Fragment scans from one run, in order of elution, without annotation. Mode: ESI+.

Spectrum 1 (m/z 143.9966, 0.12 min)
122.0190 57
121.9653 2
120.9806 7
120.0234 35
102.9701 19
97.0076 11
84.9597 100

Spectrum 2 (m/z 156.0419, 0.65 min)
156.0419 100
133.9744 4
132.9752 2
132.9590 3
131.9740 33
130.0622 16
115.9641 19
114.9646 5
113.9636 73
102.9479 4
96.9371 3
91.9484 2
90.9477 21
83.9299 2
74.9377 3
74.0965 17
73.9379 9
72.9373 46
58.0655 2

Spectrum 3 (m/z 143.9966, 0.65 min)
122.0190 64
120.9807 7
120.0235 43
102.9701 19
102.0126 3
97.0074 14
84.9597 100

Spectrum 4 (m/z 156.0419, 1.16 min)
156.0419 100
142.9793 2
132.9586 4
131.9741 25
130.0629 13
115.9643 15
114.9662 5
113.9634 49
112.0529 2
97.9240 2
96.9379 5
92.0488 2
90.9472 16
74.9378 5
74.0966 17
73.9379 4
72.9372 46
58.0658 2
56.9653 2

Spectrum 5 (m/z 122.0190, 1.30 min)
122.0191 100
120.0234 1
118.0340 1
116.9657 5
104.0087 3
102.9701 1
100.0243 1
99.0032 5
97.0075 26
95.0487 1
93.0698 1
84.9597 12
80.9451 1
79.0541 1
79.0177 1
78.9970 4
71.9520 1
71.0950 1
62.9295 1
60.9867 1
56.9652 1

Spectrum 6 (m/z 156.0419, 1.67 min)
156.0419 100
134.0126 3
133.9743 4
132.9746 2
132.9584 4
131.9738 26
130.0627 11
115.9638 17
114.9643 9
114.9480 3
113.9635 76
105.0916 2
102.9479 2
96.9372 3
90.9477 22
74.9378 3
74.0967 19
73.9376 4
72.9373 54
58.0657 2
57.9715 2
56.9651 9
56.0337 2

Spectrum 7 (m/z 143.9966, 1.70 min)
122.0190 42
120.9807 5
120.0235 36
102.9701 17
97.0075 12
84.9597 100

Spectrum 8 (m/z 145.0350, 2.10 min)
122.0190 100
121.9660 22
104.0083 3
103.9554 3
102.9701 4
97.0074 9
84.9597 17
62.9293 5

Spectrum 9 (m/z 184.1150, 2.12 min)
184.1131 5
161.0989 100
120.9647 6
119.9599 4
118.9675 21
113.9636 6
102.9697 6
101.9496 8
95.0158 93
93.0365 31
84.9598 39
83.0853 5
81.0699 56
79.0211 33
77.0054 27
75.0261 8
72.9373 5
70.9028 4
61.0108 16
60.9581 9

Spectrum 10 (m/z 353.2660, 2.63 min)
353.2659 100
117.0730 8
103.0749 7
97.1007 8
95.0158 16
93.0367 8
83.0854 9
77.0618 6
71.0859 11
61.9447 7
57.0703 8

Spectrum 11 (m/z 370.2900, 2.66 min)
355.0694 20
303.0203 5
285.0098 52
268.9787 14
136.0423 4
91.0573 100
89.8958 3
73.0471 34
57.0703 3

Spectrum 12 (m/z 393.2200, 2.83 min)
347.1884 35
329.1771 100
327.1597 7
311.1667 11
309.1505 8
307.1339 12
307.0408 6
301.8203 7
183.2231 7
123.9914 5
116.0916 5
68.8800 5

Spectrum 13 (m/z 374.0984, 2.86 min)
357.0670 17
288.0075 9
287.0077 48
286.0089 14
270.9759 8
268.8498 7
176.1577 7
167.0553 6
135.0244 6
128.9983 6
93.0540 7
92.0568 8
91.0573 100
73.0469 40

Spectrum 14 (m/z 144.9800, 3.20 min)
144.9818 5
121.9660 100
120.9647 2
103.9555 10
62.9294 18

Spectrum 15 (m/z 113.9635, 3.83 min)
91.0571 17
90.9475 25
72.9372 100

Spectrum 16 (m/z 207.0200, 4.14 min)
184.0016 11
165.9914 7
156.9910 6
133.9744 26
116.9717 7
115.9639 100

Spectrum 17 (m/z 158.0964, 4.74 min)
158.0964 100
117.9598 5
102.0910 13
93.8953 3
77.1028 3

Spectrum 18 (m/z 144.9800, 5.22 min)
144.9823 3
121.9660 100
103.9555 10
62.9294 21

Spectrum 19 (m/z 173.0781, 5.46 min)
173.0782 100
153.8536 7
115.9868 7
107.8564 9
88.9335 7
73.0111 6
51.9538 6

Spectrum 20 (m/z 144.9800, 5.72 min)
144.9819 4
121.9660 100
103.9554 10
62.9294 20

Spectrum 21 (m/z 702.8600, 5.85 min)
362.9249 14
226.9514 100
158.9639 56
90.9765 45

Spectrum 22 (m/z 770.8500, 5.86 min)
766.9969 2
430.9116 4
430.3992 2
427.4539 2
374.2002 2
362.9254 11
226.9513 100
191.0463 2
158.9640 56
123.9061 2
121.9092 2
90.9766 48
56.0207 2

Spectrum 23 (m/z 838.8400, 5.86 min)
769.7703 3
628.6554 3
430.9127 10
362.9269 17
287.1862 3
226.9511 100
170.7871 2
158.9641 54
152.0896 2
129.9863 2
90.9764 36

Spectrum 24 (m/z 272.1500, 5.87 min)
272.1483 100
254.1405 7
231.1223 23
230.1403 32
213.1133 6
189.1135 19
149.0903 4
149.0713 12
148.0868 51
124.0872 34
84.0445 5
71.0229 3
58.0716 3

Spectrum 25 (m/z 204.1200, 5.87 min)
187.0983 4
163.0977 4
162.1024 2
154.9901 10
146.0714 2
131.9741 42
130.9769 2
122.0711 8
113.9636 100
112.9665 7
90.9475 2
72.9373 7

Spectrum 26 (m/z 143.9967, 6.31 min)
122.0191 100
121.9661 78
120.9802 7
120.9649 20
120.0236 16
119.9684 4
119.9507 8
118.9673 3
116.9723 5
104.0086 3
103.9555 7
102.9702 16
102.9480 6
97.0076 12
88.0231 19
84.9597 90
84.9377 3
84.9299 3
83.9299 9
79.0180 52
78.9972 3
71.9521 3
70.0128 12
69.9334 3
62.9294 15
61.9281 4
60.9581 9
56.9652 9

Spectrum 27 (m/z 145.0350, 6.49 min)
145.0350 2
122.0191 100
121.9660 19
104.0085 3
102.9701 3
97.0075 9
84.9597 15
78.9970 2
62.9294 4

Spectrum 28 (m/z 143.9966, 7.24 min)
122.0191 43
120.9808 6
120.0234 30
102.9701 17
97.0075 12
84.9597 100
83.9296 3
78.9971 3

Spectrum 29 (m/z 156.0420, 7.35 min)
156.0419 85
142.9669 2
140.9516 2
133.9741 3
132.9752 4
132.9583 4
131.9740 41
130.0629 9
115.9637 16
114.9655 13
113.9635 100
96.9375 3
90.9476 34
74.9378 3
74.0965 19
73.9378 7
72.9373 80
58.0653 2

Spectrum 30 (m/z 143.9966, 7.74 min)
122.0190 42
120.9806 7
120.0234 30
102.9701 19
97.0075 11
84.9596 100
78.9971 4
56.9653 3

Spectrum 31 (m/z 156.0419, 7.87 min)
156.0418 100
133.9748 4
132.9583 9
131.9739 42
130.0627 14
119.9506 3
115.9638 24
114.9653 14
113.9635 88
96.9376 4
90.9474 27
74.9377 5
74.0966 18
72.9372 66
58.0656 2
56.9652 4

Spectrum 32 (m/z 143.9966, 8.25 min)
143.9962 2
122.0190 42
120.9803 4
120.0234 34
102.9701 16
97.0075 11
84.9596 100
78.9970 3
56.9651 2

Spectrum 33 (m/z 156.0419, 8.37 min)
156.0419 100
133.9743 4
132.9757 2
132.9585 5
131.9740 35
130.0626 13
124.9945 2
115.9638 16
114.9654 11
114.9483 3
113.9635 79
102.9481 4
90.9475 23
74.9375 3
74.0965 13
73.9379 4
73.8868 2
72.9373 67
56.9651 3
52.9324 2

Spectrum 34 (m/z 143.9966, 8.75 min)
122.0190 39
120.9808 5
120.0233 34
102.9701 21
102.0129 3
97.0075 10
84.9597 100
78.9971 3

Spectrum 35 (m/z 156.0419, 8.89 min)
156.0419 89
133.9734 3
132.9754 5
132.9583 4
131.9739 44
130.0627 13
119.8402 2
116.0015 3
115.9637 22
114.9652 14
113.9635 100
109.0219 2
108.9582 4
97.9911 3
90.9475 33
85.0141 2
74.9417 2
74.9376 3
74.0965 17
73.9379 5
72.9373 83
58.0656 3
56.9651 15

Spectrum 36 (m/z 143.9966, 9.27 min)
122.0190 42
120.9803 5
120.0233 34
102.9701 16
102.0129 3
97.0075 13
84.9596 100
56.9651 3

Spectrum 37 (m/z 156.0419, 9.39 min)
156.0419 100
140.9511 3
133.9746 5
132.9757 3
132.9585 2
131.9741 28
130.0629 14
116.0023 3
115.9641 19
114.9648 10
113.9635 69
90.9476 21
74.9378 5
74.0965 20
73.9378 5
72.9373 63
58.0653 2
56.9652 5

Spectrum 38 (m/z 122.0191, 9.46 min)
122.0191 100
120.0232 1
116.9661 4
104.0085 3
102.9702 3
100.0240 1
99.0032 5
97.0075 26
95.0490 1
84.9597 18
80.9928 1
80.9447 1
78.9972 5
60.9868 2
56.9653 1
54.0177 1

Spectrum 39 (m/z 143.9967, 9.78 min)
122.0191 57
121.9660 3
120.9807 5
120.0235 40
102.9702 18
102.0130 3
97.0075 20
84.9597 100
78.9972 4
56.9652 3

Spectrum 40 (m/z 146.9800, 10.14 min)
142.0245 4
130.0285 3
128.9503 3
124.0148 38
123.9642 100
123.0224 3
122.0191 11
121.9660 3
119.0850 5
119.0497 2
105.9540 5
105.0698 4
91.0540 3
64.9275 19

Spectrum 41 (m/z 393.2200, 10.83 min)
347.1885 28
329.1770 100
309.1515 24
307.1349 10
246.2816 6
239.0158 6

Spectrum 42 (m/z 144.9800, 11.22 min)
144.9817 5
121.9661 100
103.9555 10
62.9294 22

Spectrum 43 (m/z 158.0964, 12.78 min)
158.0963 100
129.9697 4
117.9593 14
115.8817 4
102.0910 7
74.0735 3
73.0697 3
71.9111 4
59.0355 3

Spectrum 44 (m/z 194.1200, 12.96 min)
194.1163 100
183.8697 6
148.9772 25
135.0438 61
130.9662 9
129.0925 6
111.0131 5
59.0645 5
58.0655 7

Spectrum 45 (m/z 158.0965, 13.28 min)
158.0964 100
106.9948 2
102.0915 4
90.9767 29
85.9202 2
78.9727 2
51.0457 2

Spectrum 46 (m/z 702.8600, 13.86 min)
381.0042 2
362.9260 15
294.9388 3
226.9512 100
158.9639 60
90.9765 62

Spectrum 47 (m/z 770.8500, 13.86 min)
479.8139 3
425.5056 3
423.1971 3
362.9274 9
226.9734 4
226.9512 100
158.9640 46
90.9765 50

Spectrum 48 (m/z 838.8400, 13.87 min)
653.3893 5
451.7772 5
430.9131 9
388.2101 4
362.9244 22
294.9364 5
226.9513 100
158.9638 61
123.9132 4
90.9764 39
50.9858 3

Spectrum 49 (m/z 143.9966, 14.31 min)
122.0190 98
121.9660 82
120.9800 5
120.9647 20
120.0234 20
119.9681 3
119.9507 6
116.9717 4
103.9552 7
102.9700 16
102.9480 5
101.9403 3
97.0075 11
88.0230 30
84.9597 100
84.9376 2
83.9297 9
79.0179 72
78.9972 3
70.0126 13
62.9293 14
61.9281 4
60.9581 11
56.9652 9

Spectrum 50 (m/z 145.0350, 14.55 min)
145.0351 3
122.0190 100
121.9660 13
104.0086 3
102.9701 3
97.0075 9
84.9596 16
78.9971 2
62.9293 2

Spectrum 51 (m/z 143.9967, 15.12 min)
122.0190 52
120.9802 5
120.0234 37
102.9701 19
102.9484 4
97.0075 15
84.9597 100
78.9973 4
56.9654 3

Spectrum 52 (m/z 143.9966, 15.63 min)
122.0190 40
121.9663 2
120.9806 4
120.0234 33
102.9701 16
102.9480 2
102.0129 2
97.0075 11
84.9597 100
78.9970 2
56.9650 2

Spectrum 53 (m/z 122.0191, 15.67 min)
122.0190 100
120.0229 1
116.9658 3
105.0450 1
105.0338 1
104.0083 1
102.9701 2
100.0239 2
99.0034 6
97.0074 25
95.0495 1
84.9597 11
80.9453 1
79.0180 1
78.9972 4
60.9867 2

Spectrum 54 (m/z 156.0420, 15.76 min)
156.0419 67
133.9742 7
132.9761 3
132.9588 4
131.9740 42
130.0625 9
115.9638 21
114.9652 10
113.9635 100
108.9580 2
102.9480 2
97.9914 2
92.9481 2
90.9476 28
74.9376 9
74.0964 14
73.9377 7
72.9373 64
56.9652 12

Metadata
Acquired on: Q Exactive
Method: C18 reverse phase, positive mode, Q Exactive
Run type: blank
Project: ONR Primary - Stool
Accession: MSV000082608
